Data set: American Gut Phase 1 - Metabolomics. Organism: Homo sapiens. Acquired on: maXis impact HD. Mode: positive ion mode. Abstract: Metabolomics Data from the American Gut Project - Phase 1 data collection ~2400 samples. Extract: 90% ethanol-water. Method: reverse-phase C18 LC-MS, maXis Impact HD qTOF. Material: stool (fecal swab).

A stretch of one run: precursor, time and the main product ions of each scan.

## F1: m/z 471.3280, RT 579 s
{471.332/100.0  469.251/2.7  469.205/5.1  423.363/3.0  417.224/3.8  363.163/3.3  301.006/2.5  280.137/4.0  277.215/4.0  232.027/3.5  188.149/3.8  126.842/3.2  125.063/4.1}

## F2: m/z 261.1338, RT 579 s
{261.130/100.0  233.139/4.7  219.097/8.3  203.141/9.5}

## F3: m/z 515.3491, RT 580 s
{515.354/100.0  513.355/9.7  489.821/7.1  473.301/6.1  469.324/8.4  446.255/6.4  437.355/7.1  373.097/9.7  350.336/6.4  321.100/8.4  283.265/7.1  229.001/7.1  221.079/7.1  205.101/7.9}

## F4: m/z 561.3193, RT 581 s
{561.327/100.0  559.519/22.9  559.381/83.7  559.067/6.5  516.324/7.8  513.373/6.2  457.287/9.7  383.225/5.5  327.331/6.9  310.307/34.9  282.278/28.8  151.151/5.2  124.086/29.4  87.039/6.3}

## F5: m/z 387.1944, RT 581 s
{387.197/100.0  385.257/49.1  385.198/11.2  371.219/8.9  341.185/13.4  324.263/5.1  319.187/6.9  287.145/6.2  284.150/5.4  283.148/12.7  227.198/6.5  224.160/5.4  149.131/5.4  105.069/6.7}

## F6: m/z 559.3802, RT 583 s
{559.382/100.0  557.369/10.2  557.258/9.1  554.980/5.2  515.358/5.0  501.088/5.0  203.131/8.0  161.124/9.3  149.100/6.7  125.088/5.9  124.087/25.6  124.057/5.2  87.041/10.2  84.079/6.5}

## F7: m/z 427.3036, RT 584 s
{427.303/100.0  404.026/6.5  381.190/4.3  375.118/5.3  366.142/5.5  259.202/6.1  258.907/4.7  243.091/4.1  219.109/5.3  205.123/4.3  167.071/9.0  165.092/14.9  149.092/5.7  82.943/5.7}

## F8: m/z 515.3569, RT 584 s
{515.355/100.0  512.507/13.5  512.460/7.3  490.819/7.6  444.811/10.5  396.248/7.3  331.175/7.0  313.194/8.4  283.265/14.6  276.204/8.1  246.234/7.0  205.103/8.4  99.077/7.6  92.124/7.6}

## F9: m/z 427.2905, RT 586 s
{425.247/87.5  425.217/65.6  425.181/81.3  424.451/59.4  386.983/68.8  381.261/75.0  297.266/71.9  205.124/93.8  198.096/100.0  173.093/78.1  81.072/65.6}

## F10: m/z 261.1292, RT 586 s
{261.129/100.0  238.895/6.0  216.117/6.3  164.067/7.6  90.969/4.2}

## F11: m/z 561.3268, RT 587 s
{561.322/100.0  559.519/37.3  559.384/97.0  516.330/8.8  384.760/9.0  327.334/15.7  310.313/34.3  309.327/18.0  283.285/9.3  282.282/49.8  268.172/8.5  125.087/10.5  124.083/44.0  118.092/11.0}

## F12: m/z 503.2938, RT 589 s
{501.328/100.0  500.055/44.9  457.279/76.9  437.190/40.6  364.979/33.3  358.187/26.1  353.230/31.9  332.262/31.9  321.204/33.3  219.119/34.8  205.119/33.3  133.102/50.7  98.982/44.9  97.090/50.7}

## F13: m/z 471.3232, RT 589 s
{471.329/100.0  469.319/12.2  469.265/5.2  468.409/3.9  468.188/3.7  465.704/4.1  425.307/3.5  419.233/6.6  385.388/4.3  378.093/4.3  355.098/5.2  315.192/6.6  293.127/3.9  193.083/6.0}

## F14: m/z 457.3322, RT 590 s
{455.339/57.1  439.075/71.4  405.725/59.2  308.249/51.0  303.268/57.1  297.154/59.2  223.959/51.0  203.074/81.6  175.052/65.3  173.082/83.7  171.139/59.2  171.011/100.0  165.056/53.0  142.071/65.3}

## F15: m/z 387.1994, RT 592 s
{387.196/100.0  385.256/27.0  371.236/4.1  341.196/3.9  321.055/7.2  318.997/5.9  119.052/10.7  109.066/4.3}

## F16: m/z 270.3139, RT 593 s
{270.312/100.0  230.148/8.9  228.158/7.6  226.254/7.6  215.186/5.7  214.219/9.5  211.089/7.0  172.086/5.7  139.149/4.9  85.099/9.2}

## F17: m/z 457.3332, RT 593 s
{457.339/100.0  455.374/6.4  455.290/7.7  424.012/10.5  415.238/6.1  411.278/11.0  293.095/10.5  289.149/6.1  252.879/6.1  189.051/8.6  188.042/7.5  184.855/5.8  120.967/7.2  118.996/8.0}

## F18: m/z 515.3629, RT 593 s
{515.356/100.0  513.416/4.9  513.379/9.3  512.489/7.8  512.385/9.5  511.717/6.2  485.889/5.8  469.333/5.1  457.331/4.9  385.221/5.5  229.067/5.8  196.091/5.5  176.991/7.1  176.955/10.2}

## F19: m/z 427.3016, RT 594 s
{427.303/100.0  425.445/4.8  425.280/6.3  425.087/6.8  400.955/5.1  381.268/5.6  302.187/5.1  192.112/4.1  90.976/5.6}

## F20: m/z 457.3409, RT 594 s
{457.343/100.0  455.423/14.5  455.266/6.0  454.985/6.5  431.231/6.2  413.990/6.8  411.280/8.2  393.186/6.5  369.228/8.8  350.668/10.2  289.153/7.1  263.095/7.1  187.030/8.0  115.073/6.2}

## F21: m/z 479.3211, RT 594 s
{479.325/38.4  462.488/5.6  462.214/5.6  436.359/9.8  366.043/5.5  353.217/5.6  311.228/5.1  311.136/8.9  267.176/7.1  203.125/5.6  159.097/4.7  137.008/4.7  116.994/14.2  98.984/100.0}

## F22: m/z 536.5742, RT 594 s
{536.574/56.6  534.566/16.6  479.315/12.2  421.259/9.4  300.307/9.4  299.305/16.6  284.297/13.0  283.278/19.9  282.276/100.0  281.292/21.8  202.011/8.8  198.908/16.6  121.103/8.8  101.068/8.8}

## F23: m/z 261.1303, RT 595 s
{261.129/100.0  235.095/5.8  149.054/4.1  131.092/7.0  90.972/6.1}

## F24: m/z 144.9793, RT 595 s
{131.961/25.6  122.967/6.9  121.965/100.0}

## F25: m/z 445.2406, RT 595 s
{445.240/100.0  443.334/18.2  443.291/12.8  428.228/2.6  427.275/3.3  427.152/3.5  408.244/6.0  404.971/2.9  400.239/5.8  399.232/8.6  341.208/3.0  310.983/3.4  220.093/3.9  80.951/4.1}

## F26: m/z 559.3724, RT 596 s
{557.460/16.6  557.404/17.0  557.363/19.9  556.544/15.4  556.408/25.7  556.366/37.8  515.320/18.7  192.073/12.9  185.151/15.8  125.092/19.9  124.087/100.0  101.097/12.5  89.058/11.6  87.042/15.4}

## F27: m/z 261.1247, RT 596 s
{245.139/60.5  235.095/60.5  231.041/100.0  229.132/58.2  174.063/39.5}

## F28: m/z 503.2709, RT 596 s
{501.328/91.3  501.288/50.6  485.362/77.8  459.292/37.0  458.434/35.8  458.274/61.7  457.273/100.0  439.304/28.4  401.244/28.4  208.100/28.4  175.144/28.4  168.074/29.6  154.119/39.5  119.084/33.3}

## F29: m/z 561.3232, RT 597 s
{561.324/100.0  559.519/15.3  559.380/82.3  558.831/5.9  531.239/4.7  515.324/10.1  457.275/6.5  311.311/7.4  310.766/4.4  282.284/13.0  246.149/4.6  222.771/5.0  124.084/16.9  87.044/6.4}

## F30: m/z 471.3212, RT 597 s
{469.684/43.9  469.362/100.0  469.305/35.1  469.196/31.6  467.815/49.1  465.243/33.3  421.040/33.3  409.093/40.4  289.161/33.3  249.068/31.6  176.906/54.4  167.180/29.8  163.143/56.1  115.075/42.1}

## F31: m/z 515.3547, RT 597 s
{515.353/100.0  513.352/6.0  512.492/9.8  469.330/6.4  442.060/7.9  439.207/6.7  414.207/7.6  347.041/11.9  327.074/11.0  316.162/6.4  291.292/6.2  283.257/7.9  165.089/5.5  87.041/6.0}

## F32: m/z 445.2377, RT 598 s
{445.239/100.0  443.458/4.0  443.304/22.0  440.700/3.2  430.116/3.2  429.053/5.7  400.236/3.5  399.233/17.5  396.324/4.3  374.241/4.3  372.373/3.3  353.230/4.0  283.154/3.2  183.057/6.5}

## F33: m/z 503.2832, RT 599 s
{503.286/100.0  501.354/8.4  499.471/4.3  460.348/4.2  457.273/9.2  448.409/4.2  413.278/3.7  413.086/4.0  400.237/3.7  353.233/6.7  351.088/4.7  343.179/5.5  107.084/4.7  98.975/5.2}

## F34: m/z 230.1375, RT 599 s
{215.068/100.0  190.903/79.5  172.076/61.5  149.071/41.0  148.088/79.5}

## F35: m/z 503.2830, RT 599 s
{503.284/100.0  501.513/3.4  501.346/11.5  458.282/3.2  439.877/5.9  405.182/3.0  389.335/3.0  387.227/3.9  360.052/4.4  326.279/3.7  241.103/4.4  217.157/4.7  183.066/3.7  98.983/4.7}

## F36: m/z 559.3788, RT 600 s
{559.382/100.0  557.330/6.6  557.237/5.9  556.369/5.5  515.318/10.2  510.000/5.9  284.253/5.1  284.154/5.3  200.059/5.5  176.136/7.2  141.162/5.9  131.079/6.2  124.087/33.8  87.045/5.3}

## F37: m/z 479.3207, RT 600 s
{479.323/81.6  435.357/9.9  359.223/8.5  339.200/8.2  329.119/8.5  284.268/8.5  268.181/14.2  267.188/9.9  245.014/9.6  171.017/8.8  124.937/33.2  123.066/8.8  98.983/100.0  87.044/10.8}

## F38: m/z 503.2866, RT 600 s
{503.282/100.0  501.383/3.5  501.333/6.3  501.292/4.6  500.840/3.8  457.275/11.3  399.251/3.5  338.174/3.9  319.133/4.2  293.183/3.7  241.135/4.6  197.225/3.7  133.099/4.1  98.981/5.5}

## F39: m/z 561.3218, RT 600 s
{561.323/100.0  559.513/22.7  559.380/69.8  515.335/11.4  513.343/5.6  310.306/5.9  282.277/13.2  256.158/5.9  233.176/5.9  145.077/4.2  125.093/4.7  124.085/11.2  117.091/4.4  87.043/4.7}

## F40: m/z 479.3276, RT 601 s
{479.323/100.0  476.521/5.3  436.357/9.4  430.999/4.7  411.283/4.7  324.325/5.3  314.987/5.3  312.142/6.4  311.139/9.6  267.176/14.1  237.108/5.3  137.129/5.6  124.939/5.1  98.983/70.4}

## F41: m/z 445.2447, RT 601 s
{443.331/100.0  443.306/70.3  431.097/20.3  430.317/19.6  409.072/32.6  400.245/31.9  399.232/39.8  387.097/21.0  353.205/15.9  309.128/18.1  290.220/17.4  279.162/28.3  136.077/21.7  111.118/21.0}

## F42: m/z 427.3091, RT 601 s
{427.305/100.0  425.450/18.2  425.156/7.2  424.450/22.0  424.411/9.2  370.219/6.6  284.298/7.7  280.245/7.2  242.246/7.9  237.115/7.2  229.068/7.4  149.132/7.9  147.081/7.7  95.087/7.2}

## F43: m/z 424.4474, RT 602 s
{424.452/100.0  422.323/6.1  383.196/5.4  379.299/8.1  377.324/8.8  368.050/5.2  341.290/6.1  335.289/5.0  267.138/7.9  242.280/5.0  206.992/7.2  205.127/11.3  133.083/5.2  87.043/12.4}

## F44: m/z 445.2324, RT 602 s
{443.337/100.0  443.300/62.2  443.254/31.7  400.257/12.8  399.242/26.8  399.201/23.8  359.027/17.1  327.200/14.6  296.191/14.6  249.129/15.2  205.120/17.7  163.027/20.7  132.101/16.5  101.070/17.1}

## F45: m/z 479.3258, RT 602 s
{479.326/82.3  477.287/9.9  435.356/10.2  329.144/7.0  311.127/10.4  267.173/19.4  227.202/8.5  225.221/7.2  190.881/7.5  155.061/7.0  155.016/8.0  124.937/11.7  98.984/100.0  87.037/8.7}

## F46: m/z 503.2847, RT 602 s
{503.285/100.0  501.330/19.3  501.287/5.3  485.156/4.4  457.283/13.1  443.334/5.3  401.444/5.6  399.228/10.0  385.221/5.1  262.892/7.8  261.217/5.3  218.097/4.4  145.100/5.8  98.983/5.8}

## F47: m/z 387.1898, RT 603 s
{385.285/51.1  385.255/100.0  385.149/9.3  369.032/15.1  341.185/56.0  339.329/18.7  317.205/11.6  161.137/10.2  132.049/13.8}

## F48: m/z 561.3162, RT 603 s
{561.323/100.0  559.511/18.7  559.377/80.1  515.320/3.6  466.136/3.3  397.188/4.4  387.085/3.5  310.316/7.0  282.281/20.9  264.272/5.4  244.911/3.7  151.077/3.3  125.093/4.4  124.086/9.8}

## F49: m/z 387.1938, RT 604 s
{387.199/100.0  385.252/19.3  369.201/6.1  343.262/3.1  342.187/4.6  341.194/17.5  339.351/10.2  336.331/3.3  328.256/3.0  207.134/3.8  205.160/4.8  187.151/4.1  77.873/3.6}

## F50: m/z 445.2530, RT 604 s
{443.332/100.0  443.212/21.8  400.241/33.5  399.236/41.4  397.188/12.3  353.232/11.7  341.186/12.3  339.001/16.2  314.178/12.8  302.193/11.7  280.914/12.8  233.082/12.8  227.202/16.2  225.040/15.1}

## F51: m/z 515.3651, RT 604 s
{513.501/47.7  513.338/100.0  512.511/76.8  480.958/33.7  469.309/24.4  415.966/29.1  348.985/25.6  284.264/69.8  283.260/27.9  261.883/32.6  256.263/41.8  231.801/31.4  182.085/37.2  171.134/34.9}

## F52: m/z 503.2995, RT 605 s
{501.347/100.0  499.754/25.9  485.301/22.3  483.285/27.0  458.301/29.4  458.269/45.9  457.275/81.2  455.682/36.5  399.222/25.9  393.212/24.7  299.059/31.8  296.033/25.9  270.308/28.2  97.102/29.4}

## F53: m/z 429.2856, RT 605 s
{429.281/33.1  427.301/100.0  427.195/5.8  426.483/4.8  426.409/4.8  387.038/4.6  332.099/8.2  324.310/6.5  261.051/7.0  245.068/6.0  221.110/5.0  83.084/6.7}

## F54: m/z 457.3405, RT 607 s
{457.338/100.0  455.337/19.0  455.230/11.6  453.323/6.1  442.404/6.8  438.288/11.2  418.975/7.5  413.234/6.1  353.223/10.2  297.204/9.9  290.819/11.2  290.158/7.8  137.030/6.8  126.022/11.6}

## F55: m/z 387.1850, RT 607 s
{385.289/34.4  385.256/100.0  384.278/14.8  371.220/18.8  368.118/14.1  341.195/73.4  283.151/39.9  245.109/20.3}

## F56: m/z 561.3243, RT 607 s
{561.325/100.0  559.518/29.9  559.380/90.9  543.478/6.0  516.326/7.2  515.336/7.7  458.257/5.1  457.276/9.0  374.257/5.2  327.338/5.2  310.307/15.8  293.221/4.9  124.082/17.1  117.092/6.0}

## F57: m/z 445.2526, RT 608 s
{443.337/100.0  443.298/93.3  443.259/62.2  400.246/51.1  386.243/22.2  359.036/25.6  341.179/28.9  294.052/35.6  272.933/28.9  255.936/22.2  205.159/34.5  147.055/35.6  133.082/34.5  98.094/33.3}

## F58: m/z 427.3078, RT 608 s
{425.455/51.0  425.276/42.8  424.448/100.0  380.313/85.7  368.163/63.3  260.970/53.1  251.122/46.9  244.129/65.3  194.044/38.8  190.964/38.8  189.101/69.4  175.114/42.8  103.069/57.2  101.062/77.6}

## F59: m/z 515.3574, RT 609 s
{515.356/100.0  513.519/6.9  513.425/4.2  513.365/13.4  512.511/6.3  501.490/4.7  479.322/5.6  436.353/4.3  412.272/3.9  407.776/5.0  233.161/3.9  206.137/5.6  133.089/4.7  117.086/5.0}

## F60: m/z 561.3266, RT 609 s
{561.324/87.0  559.515/20.2  559.384/100.0  516.335/12.6  515.334/10.4  515.316/10.0  479.329/21.6  457.271/7.0  396.697/6.2  282.277/15.8  281.301/6.6  201.996/6.2  175.131/7.0  124.085/21.2}

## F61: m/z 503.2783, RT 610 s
{503.282/100.0  501.348/6.5  465.395/3.6  457.276/12.0  437.190/2.5  413.109/4.3  355.278/5.2  350.986/2.5  332.996/3.3  235.052/5.2  206.087/4.6  205.083/6.6}

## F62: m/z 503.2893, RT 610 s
{503.282/100.0  501.347/18.3  457.271/7.5  437.194/2.9  405.984/3.5  394.051/4.5  369.230/3.5  357.264/4.4  311.015/2.9  263.243/4.8  238.011/4.0  203.901/3.0  127.143/3.5  101.056/4.0}

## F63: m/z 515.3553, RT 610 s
{515.356/100.0  513.429/6.4  512.486/12.1  496.010/6.1  489.410/5.1  469.346/5.9  436.987/5.9  427.260/4.8  369.217/6.4  286.996/4.0  283.263/8.6  265.144/4.4  256.258/5.1  227.932/4.0}

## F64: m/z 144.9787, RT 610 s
{144.981/28.1  131.962/21.7  123.961/3.9  122.964/6.4  121.965/100.0}

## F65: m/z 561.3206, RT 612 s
{561.323/100.0  559.517/22.5  559.380/92.1  559.132/6.6  515.319/13.4  514.978/4.8  473.273/4.2  452.867/4.2  399.236/4.6  395.234/4.2  310.312/10.0  283.290/4.3  282.279/7.6  98.983/4.9}

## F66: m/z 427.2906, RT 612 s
{425.287/45.8  424.460/100.0  424.242/35.4  399.886/37.5  369.219/47.9  367.166/45.8  340.860/37.5  317.254/64.6  167.073/77.1  148.983/41.7  138.126/70.9  134.103/62.5}

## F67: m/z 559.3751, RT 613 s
{559.379/100.0  557.412/3.8  557.367/4.2  557.266/3.7  516.325/5.8  515.322/9.3  515.019/7.5  439.885/4.8  419.380/4.7  339.150/3.7  230.154/3.8  168.072/5.8  124.087/12.7  87.039/7.8}

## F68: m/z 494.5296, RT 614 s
{492.532/43.3  485.799/23.7  439.842/28.9  426.809/30.9  425.994/33.0  339.155/26.8  270.281/34.0  267.170/22.7  257.235/28.9  242.258/34.0  158.960/27.8  98.983/100.0  87.040/43.3  83.087/28.9}

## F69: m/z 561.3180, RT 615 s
{561.324/73.6  559.518/20.4  559.384/100.0  559.305/5.5  558.369/4.6  536.998/3.5  515.304/5.0  481.984/3.9  479.336/3.8  457.268/3.4  395.120/3.4  310.311/3.9  282.278/5.1  87.043/3.4}

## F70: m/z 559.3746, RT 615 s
{559.382/100.0  557.448/3.4  557.375/5.8  556.431/5.2  523.487/3.8  515.321/4.9  515.012/3.4  400.234/4.1  395.260/3.4  313.271/3.4  204.131/3.2  90.975/3.6  86.094/3.8  85.102/3.7}

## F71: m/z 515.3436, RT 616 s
{513.434/97.7  513.371/100.0  512.511/54.8  512.383/57.1  506.162/52.4  427.253/83.4  350.194/47.6  283.262/57.1  265.246/52.4  242.279/66.7  167.070/45.3  131.033/50.0  124.110/50.0  89.058/57.1}

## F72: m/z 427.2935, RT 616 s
{425.491/67.6  425.274/59.5  412.272/75.7  302.993/59.5  250.075/43.2  202.102/100.0  191.909/75.7  169.131/56.8  165.088/78.4  158.959/46.0  123.112/59.5  117.084/46.0  90.976/100.0  87.042/86.5}

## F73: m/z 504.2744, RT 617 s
{504.280/100.0  502.275/10.0  502.020/10.0  501.372/37.9  459.305/17.4  458.275/13.7  457.278/20.0  399.250/10.0  397.279/11.6  385.167/11.1  249.104/14.7  175.026/13.7  167.112/19.5  98.985/16.3}

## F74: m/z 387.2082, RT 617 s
{385.314/17.6  385.262/100.0  342.190/11.9  341.204/22.2  340.262/14.2  338.288/10.2  319.139/26.1  305.092/15.3  296.203/14.8  283.153/17.6  163.122/14.8}

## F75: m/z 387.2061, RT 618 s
{385.294/38.6  385.255/100.0  376.422/14.3  341.194/39.0  339.165/7.6  299.162/8.1  285.137/7.6  247.140/7.6  181.085/11.0  125.059/11.4  89.058/11.0  80.946/11.4}

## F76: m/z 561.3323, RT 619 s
{561.327/98.3  559.519/18.6  559.380/100.0  559.137/2.4  558.538/2.4  557.183/3.9  516.225/4.5  475.437/3.6  469.324/3.2  390.965/2.4  322.708/4.2  310.317/2.9  282.283/3.4  124.091/4.4}

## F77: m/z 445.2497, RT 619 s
{443.343/100.0  443.294/70.2  425.268/21.3  416.255/17.0  401.138/22.0  399.237/66.0  389.218/22.0  341.270/25.5  341.190/29.8  308.959/17.0  296.148/20.6  293.208/19.1  249.188/20.6  107.971/26.2}

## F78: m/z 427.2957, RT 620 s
{425.511/58.3  425.461/75.0  425.204/88.9  424.497/66.7  361.039/52.8  311.156/100.0  296.094/58.3  281.101/52.8  245.044/72.2  242.924/69.4  229.161/66.7  219.139/58.3  179.064/63.9  146.104/77.8}

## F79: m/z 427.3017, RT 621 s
{427.303/100.0  424.494/3.6  380.805/6.1  329.196/3.4  264.080/3.7  165.085/2.9  137.098/4.4  109.100/4.9  90.976/3.9}

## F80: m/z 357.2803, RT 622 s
{355.246/100.0  340.272/25.2  287.280/34.6  263.203/37.4  255.066/31.8  247.165/76.6  229.192/28.0  194.122/26.2  189.158/26.2  186.136/29.0  175.113/24.3  153.127/27.1  99.040/30.8  97.064/26.2}

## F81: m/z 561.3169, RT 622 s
{561.325/100.0  559.515/28.2  559.380/70.8  515.322/13.1  452.274/4.9  437.189/5.4  395.003/5.8  393.015/4.2  310.309/10.5  283.292/4.8  282.286/4.1  184.888/9.3  124.089/4.8  81.030/4.8}

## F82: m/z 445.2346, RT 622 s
{443.445/22.0  443.342/35.0  443.302/100.0  443.077/19.5  428.100/13.8  406.989/14.6  402.003/14.6  400.232/17.9  399.230/48.8  375.302/29.3  344.996/20.3  286.822/17.1  226.949/18.7  181.148/15.5}

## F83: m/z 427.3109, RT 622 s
{425.413/61.8  425.322/91.2  386.978/58.8  368.178/91.2  367.133/52.9  357.147/100.0  215.137/67.6  165.052/73.5  144.171/58.8  133.101/73.5  118.970/85.3}

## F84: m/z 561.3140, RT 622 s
{559.514/38.2  559.380/100.0  559.299/7.7  559.010/5.1  515.306/7.4  514.969/3.5  432.969/5.1  363.254/4.0  285.133/4.3  282.287/10.1  264.272/3.4  204.137/3.6  201.077/3.8  124.089/13.6}

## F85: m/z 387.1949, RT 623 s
{387.199/100.0  385.254/40.0  384.973/4.5  372.229/3.7  372.194/3.8  371.134/2.9  342.187/5.2  341.910/4.6  341.201/7.7  329.162/2.9  299.144/2.6  211.131/4.0}

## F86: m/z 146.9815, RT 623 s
{146.981/28.0  133.960/10.9  123.963/100.0  117.060/6.4}

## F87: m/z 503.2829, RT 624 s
{503.281/100.0  501.385/3.0  501.347/5.0  457.271/12.9  457.184/3.6  431.213/3.0  411.280/3.3  369.228/3.3  343.245/4.0  308.952/3.7  266.286/3.6  217.035/4.7  175.128/3.7  87.056/3.1}

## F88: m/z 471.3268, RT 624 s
{471.330/100.0  469.526/3.9  469.322/9.1  469.229/4.1  468.536/5.0  468.371/6.2  403.198/4.1  399.139/3.9  379.209/5.0  352.392/4.8  347.365/7.4  336.128/3.5  321.134/4.8  292.306/4.8}

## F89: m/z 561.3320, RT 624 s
{561.325/100.0  559.514/17.1  559.447/3.7  559.381/86.5  559.335/12.0  515.332/7.9  501.124/4.0  420.223/4.1  327.873/3.6  310.314/5.3  282.285/3.9  262.270/5.7  185.118/3.5  124.085/3.3}

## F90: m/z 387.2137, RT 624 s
{385.252/100.0  342.173/9.2  341.191/28.7  341.161/14.4  340.363/11.3}

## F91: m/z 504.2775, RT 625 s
{501.377/50.0  501.339/50.0  458.300/100.0  457.270/34.6  421.213/53.8  419.365/42.3  399.231/96.2  367.170/55.8  357.189/44.2  355.129/48.1  353.230/38.5  335.216/63.5  180.886/46.2  168.072/42.3}
